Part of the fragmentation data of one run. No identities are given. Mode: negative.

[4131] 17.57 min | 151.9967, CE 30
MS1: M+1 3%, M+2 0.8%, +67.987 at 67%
            Product m/z    Relative intensity %
                 50.015                      44
                 53.010                      46
                 54.992                      45
                 70.002                     100
                 84.991                      89
                112.985                      57

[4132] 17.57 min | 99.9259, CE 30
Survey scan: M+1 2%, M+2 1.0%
            Product m/z    Relative intensity %
                 57.043                       1
                 58.889                       1
                 69.998                       1
                 99.926                     100

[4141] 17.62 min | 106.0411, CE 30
            Product m/z    Relative intensity %
                 53.370                      95
                 67.233                     100
                 71.081                      94
                 72.797                      92
                 74.212                      91

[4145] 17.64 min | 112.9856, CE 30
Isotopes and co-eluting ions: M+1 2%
            Product m/z    Relative intensity %
                 77.072                      91
                 78.617                     100
                 82.974                      86

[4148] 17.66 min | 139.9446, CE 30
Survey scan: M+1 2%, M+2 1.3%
            Product m/z    Relative intensity %
                 55.110                      47
                 70.620                      68
                 99.926                     100
                125.502                      53

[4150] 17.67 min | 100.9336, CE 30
            Product m/z    Relative intensity %
                 50.647                      81
                 72.508                      85
                 73.923                      93
                 99.366                     100

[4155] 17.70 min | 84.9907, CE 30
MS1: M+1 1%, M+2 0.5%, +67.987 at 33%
            Product m/z    Relative intensity %
                 58.058                     100

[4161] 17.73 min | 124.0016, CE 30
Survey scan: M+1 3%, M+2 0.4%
            Product m/z    Relative intensity %
                 64.742                      74
                 97.440                     100
                104.302                      92

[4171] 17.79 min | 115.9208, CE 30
            Product m/z    Relative intensity %
                 75.395                     100
                 85.290                      84

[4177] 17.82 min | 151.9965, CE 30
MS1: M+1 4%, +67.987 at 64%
            Product m/z    Relative intensity %
                 70.268                      57
                 75.002                      54
                 78.154                      52
                 84.991                     100
                 97.441                      74
                 97.672                      51
                 97.946                      58
                119.787                      59
                139.257                      54

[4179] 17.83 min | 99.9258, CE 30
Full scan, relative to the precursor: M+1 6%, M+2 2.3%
            Product m/z    Relative intensity %
                 58.971                       1
                 59.003                       1
                 69.998                       1
                 99.926                     100

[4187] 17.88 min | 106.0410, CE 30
            Product m/z    Relative intensity %
                 67.319                      89
                 84.303                      96
                 96.721                      89
                 97.440                      82
                 99.669                     100
                103.936                      77

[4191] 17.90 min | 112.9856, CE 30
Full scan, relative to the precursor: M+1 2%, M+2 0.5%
            Product m/z    Relative intensity %
                 50.063                      86
                 50.485                      82
                 54.379                      90
                 67.052                      82
                 73.161                      91
                 79.051                      89
                 85.555                     100

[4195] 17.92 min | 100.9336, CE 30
            Product m/z    Relative intensity %
                 56.019                      86
                 59.262                      87
                 82.257                      82
                 88.871                      90
                 93.537                      95
                 99.141                     100

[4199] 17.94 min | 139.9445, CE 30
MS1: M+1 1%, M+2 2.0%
            Product m/z    Relative intensity %
                 53.239                      82
                 55.526                      86
                 70.630                      90
                 72.618                      75
                 78.315                      74
                 85.215                      74
                 97.439                      87
                 99.926                     100
                100.450                      80
                106.185                      83

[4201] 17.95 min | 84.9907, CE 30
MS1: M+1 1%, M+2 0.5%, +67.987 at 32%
            Product m/z    Relative intensity %
                 56.813                      81
                 70.453                     100

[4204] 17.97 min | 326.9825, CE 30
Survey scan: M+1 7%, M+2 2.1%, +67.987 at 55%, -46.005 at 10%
            Product m/z    Relative intensity %
                 56.996                     100
                 80.012                      37
                 84.991                      34
                124.001                      83
                151.996                      14
                167.992                      20
                173.978                      71
                191.008                      30
                191.988                      18
                241.967                      32

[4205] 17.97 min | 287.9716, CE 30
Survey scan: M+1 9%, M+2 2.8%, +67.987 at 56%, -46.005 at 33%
            Product m/z    Relative intensity %
                 54.032                       4
                 84.991                     100
                112.986                       6
                116.074                       4
                151.997                      11
                152.979                       5
                278.275                       4

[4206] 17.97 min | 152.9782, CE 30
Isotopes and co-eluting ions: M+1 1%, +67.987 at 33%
            Product m/z    Relative intensity %
                 50.654                      58
                 65.038                      62
                 69.790                      70
                 69.794                     100
                 71.027                      56
                 85.185                      51
                114.389                      54
                119.754                      57

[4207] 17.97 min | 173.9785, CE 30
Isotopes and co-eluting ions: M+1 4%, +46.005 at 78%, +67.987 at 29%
            Product m/z    Relative intensity %
                 56.996                     100
                 70.962                      10
                 80.012                      18
                 83.001                      40
                 99.926                      33
                115.921                      51
                116.929                      49
                145.984                      31
                173.978                      16

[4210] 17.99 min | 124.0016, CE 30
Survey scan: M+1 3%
            Product m/z    Relative intensity %
                 54.347                      47
                 61.226                      52
                 66.550                      49
                 67.779                      48
                 69.166                     100
                 97.437                      68

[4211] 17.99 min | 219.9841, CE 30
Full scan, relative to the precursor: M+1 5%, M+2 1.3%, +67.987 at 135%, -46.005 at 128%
            Product m/z    Relative intensity %
                 67.992                      16
                 67.995                      18
                 67.998                      12
                 84.991                     100
                112.986                      21
                128.980                       9
                152.979                       9

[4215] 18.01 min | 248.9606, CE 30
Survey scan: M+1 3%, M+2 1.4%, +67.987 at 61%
            Product m/z    Relative intensity %
                112.986                     100
                154.974                       4
                218.081                       2

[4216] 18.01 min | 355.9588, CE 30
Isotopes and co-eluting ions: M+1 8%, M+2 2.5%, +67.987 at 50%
            Product m/z    Relative intensity %
                 84.991                     100
                108.007                       3
                112.986                      11
                151.997                      22
                152.978                      20
                219.984                      10
                220.966                      25
                287.971                       3
                305.369                       3

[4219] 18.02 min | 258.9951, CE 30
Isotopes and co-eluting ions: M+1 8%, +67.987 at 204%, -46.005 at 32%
            Product m/z    Relative intensity %
                 56.996                      88
                 61.988                     100
                116.929                      18
                124.002                      74
                173.979                      41
                176.844                      17
                190.969                      28
                191.988                      19
                193.201                      17
                208.980                      21

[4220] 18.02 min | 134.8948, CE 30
            Product m/z    Relative intensity %
                 52.234                       5
                 56.522                       5
                 56.922                       4
                 69.671                      12
                 69.674                       6
                 97.439                       5
                105.432                       5
                134.895                     100

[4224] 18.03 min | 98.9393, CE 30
            Product m/z    Relative intensity %
                 82.954                      13
                 98.939                     100

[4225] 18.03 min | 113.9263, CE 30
            Product m/z    Relative intensity %
                 54.297                      99
                 57.334                      94
                 83.904                     100

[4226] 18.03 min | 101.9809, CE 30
            Product m/z    Relative intensity %
                 50.765                      30
                 65.647                      32
                 69.048                     100
                 88.026                      27
                 88.558                      29
                 96.614                      32
                 97.441                      39

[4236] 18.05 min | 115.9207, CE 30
            Product m/z    Relative intensity %
                 51.054                      33
                 52.681                      33
                 55.958                      32
                 59.132                      42
                 67.897                      38
                 68.438                     100
                 68.442                      93
                 71.671                      40
                 97.442                      83
                108.525                      35

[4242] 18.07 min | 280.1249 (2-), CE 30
            Product m/z    Relative intensity %
                 52.160                       6
                 56.371                       6
                 76.959                      19
                 96.960                      66
                115.920                       6
                155.188                       6
                218.975                       6
                280.125                     100
                463.288                       8
                502.192                       7

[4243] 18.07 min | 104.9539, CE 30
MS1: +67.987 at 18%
            Product m/z    Relative intensity %
                 55.654                      22
                 68.565                     100
                 69.377                      22
                 71.574                      22
                 76.856                      23
                 97.439                      70
                100.709                      24

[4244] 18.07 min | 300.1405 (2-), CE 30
            Product m/z    Relative intensity %
                 99.926                      16
                115.921                      12
                116.929                       9
                143.952                      17
                175.942                      20
                186.934                       9
                187.942                     100
                188.943                       9
                231.932                      73
                300.143                      13

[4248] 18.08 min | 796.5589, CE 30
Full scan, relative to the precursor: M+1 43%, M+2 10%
            Product m/z    Relative intensity %
                 78.959                      58
                 96.960                       2
                 96.970                      10
                112.986                       6
                241.012                      50
                242.017                       1
                259.023                      27
                561.123                       1
                634.482                       2
                796.557                     100

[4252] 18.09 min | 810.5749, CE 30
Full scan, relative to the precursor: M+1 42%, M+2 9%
            Product m/z    Relative intensity %
                 78.959                      73
                 90.060                       3
                 90.065                       6
                 96.969                      11
                134.132                       3
                241.012                      55
                259.022                      30
                506.876                       3
                620.331                       3
                810.573                     100

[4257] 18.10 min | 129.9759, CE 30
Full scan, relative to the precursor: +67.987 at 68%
            Product m/z    Relative intensity %
                 57.596                      13
                 64.192                      10
                 65.734                      12
                 67.912                     100
                 69.975                      11
                 75.123                      11
                 97.441                      51

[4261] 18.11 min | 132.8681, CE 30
            Product m/z    Relative intensity %
                 63.705                      41
                 69.521                     100
                 71.070                      42
                 86.011                      44
                 94.694                      41
                 97.438                      80
                132.868                      57

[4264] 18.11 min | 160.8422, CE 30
            Product m/z    Relative intensity %
                125.873                       1
                157.863                       1
                160.842                     100

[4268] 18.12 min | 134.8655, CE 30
            Product m/z    Relative intensity %
                 50.402                      68
                 63.893                      64
                 69.972                     100
                 91.893                      62
                 97.441                      61
                103.341                      60
                107.611                      72

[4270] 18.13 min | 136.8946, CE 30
            Product m/z    Relative intensity %
                 68.061                      71
                108.900                     100
                113.094                      86
                135.170                      80

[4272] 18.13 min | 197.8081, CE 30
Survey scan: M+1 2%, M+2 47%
            Product m/z    Relative intensity %
                 61.988                       1
                103.920                       1
                141.913                       1
                160.842                      38
                162.839                     100
                197.808                     100

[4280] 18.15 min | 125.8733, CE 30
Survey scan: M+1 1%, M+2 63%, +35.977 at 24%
            Product m/z    Relative intensity %
                 51.991                      28
                 56.227                      30
                 69.012                     100
                 93.481                      27
                 97.440                      64

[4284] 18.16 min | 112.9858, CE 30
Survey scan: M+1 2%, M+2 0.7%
            Product m/z    Relative intensity %
                 50.644                      89
                 70.411                      94
                 70.415                     100
                 92.828                     100
                 97.441                      85
                103.885                      89
                111.299                      83

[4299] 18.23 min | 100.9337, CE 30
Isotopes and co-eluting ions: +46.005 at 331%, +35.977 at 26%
            Product m/z    Relative intensity %
                 55.965                     100
                 56.702                      90
                 97.438                      77

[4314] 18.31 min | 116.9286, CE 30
            Product m/z    Relative intensity %
                 74.131                     100
                113.675                      97

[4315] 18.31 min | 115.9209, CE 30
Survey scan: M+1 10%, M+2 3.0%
            Product m/z    Relative intensity %
                 74.857                      97
                 80.819                      91
                 82.677                      98
                 84.103                      84
                 91.279                     100

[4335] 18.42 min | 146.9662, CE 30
            Product m/z    Relative intensity %
                 58.959                       4
                 61.988                     100
                 65.975                       2
                 86.977                       2
                 87.925                      11
                 90.933                       7
                102.949                      25
                103.920                       2
                113.019                       1
                123.946                       5

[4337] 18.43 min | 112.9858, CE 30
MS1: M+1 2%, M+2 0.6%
            Product m/z    Relative intensity %
                 72.469                     100
                 73.967                      84
                108.502                      83

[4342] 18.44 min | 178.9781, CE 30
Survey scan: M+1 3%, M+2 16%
            Product m/z    Relative intensity %
                 59.014                       3
                 73.076                       3
                 78.959                       3
                 90.998                      36
                103.921                       2
                104.928                       8
                113.149                       3
                134.988                     100
                177.046                       2
                178.978                      23

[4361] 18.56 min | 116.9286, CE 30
            Product m/z    Relative intensity %
                 54.377                      82
                 71.762                      93
                 88.656                     100
                 93.446                      86

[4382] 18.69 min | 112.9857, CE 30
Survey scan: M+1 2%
            Product m/z    Relative intensity %
                 93.023                      90
                 98.390                      83
                108.355                      81
                109.236                     100

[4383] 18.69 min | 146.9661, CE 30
            Product m/z    Relative intensity %
                 58.959                       2
                 61.988                     100
                 87.925                       4
                 88.994                       1
                 90.933                       2
                102.949                      16
                111.999                       2
                113.914                       2
                119.147                       2
                123.947                       3

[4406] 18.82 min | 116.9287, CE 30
            Product m/z    Relative intensity %
                 58.587                      71
                 61.309                      67
                 92.226                      73
                 96.734                      75
                104.815                     100
                105.148                      98
                115.204                      74

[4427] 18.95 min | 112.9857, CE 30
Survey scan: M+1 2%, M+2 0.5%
            Product m/z    Relative intensity %
                 51.133                      76
                 55.620                      81
                 56.447                      70
                 70.317                     100
                 90.280                      71
                 95.816                      78

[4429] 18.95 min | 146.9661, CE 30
            Product m/z    Relative intensity %
                 60.074                       2
                 61.988                     100
                 87.925                       4
                 90.933                       3
                102.949                      12
                121.852                       2
                123.947                       2
                136.927                       2

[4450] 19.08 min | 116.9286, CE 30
            Product m/z    Relative intensity %
                 63.667                      84
                 69.159                      83
                 94.512                     100
                114.285                      79

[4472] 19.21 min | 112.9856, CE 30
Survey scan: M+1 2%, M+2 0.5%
            Product m/z    Relative intensity %
                 62.467                      53
                 70.315                     100
                 81.634                      54
                 89.011                      52
                100.735                      51

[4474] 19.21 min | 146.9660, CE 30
            Product m/z    Relative intensity %
                 61.988                     100
                 87.925                       9
                 90.933                       4
                102.949                      17
                123.946                       3

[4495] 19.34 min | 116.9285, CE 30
            Product m/z    Relative intensity %
                 51.183                     100
                 60.235                      85
                 75.212                      92
                103.331                      96

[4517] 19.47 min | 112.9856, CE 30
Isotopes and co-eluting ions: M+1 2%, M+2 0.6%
            Product m/z    Relative intensity %
                 56.140                      76
                 56.503                      78
                 66.943                      78
                 67.214                      74
                 72.074                      91
                 80.636                      78
                 87.088                     100
                 97.439                      83
                100.542                      79

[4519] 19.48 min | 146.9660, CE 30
            Product m/z    Relative intensity %
                 58.959                       4
                 61.988                     100
                 87.925                      10
                102.949                      24
                123.946                       5
                137.957                       3

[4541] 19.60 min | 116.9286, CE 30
            Product m/z    Relative intensity %
                 54.610                      77
                 68.553                      78
                 71.762                     100
                 81.397                      87
                 86.947                      84
                110.853                      80

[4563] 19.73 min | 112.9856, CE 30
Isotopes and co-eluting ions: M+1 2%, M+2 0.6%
            Product m/z    Relative intensity %
                 61.296                     100
                 64.074                      89
                 75.579                      86
                 83.186                      95

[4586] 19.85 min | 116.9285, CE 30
            Product m/z    Relative intensity %
                 52.939                     100
                 81.042                      93
                 92.115                      92
                102.896                      86

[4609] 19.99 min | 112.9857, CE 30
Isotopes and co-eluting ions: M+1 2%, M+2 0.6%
            Product m/z    Relative intensity %
                 56.997                      78
                 57.846                     100
                 68.101                      72
                 68.502                      73
                 73.980                      83
                 86.558                      89
                106.178                      89

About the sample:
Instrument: Thermo Scientific Q Exactive Plus
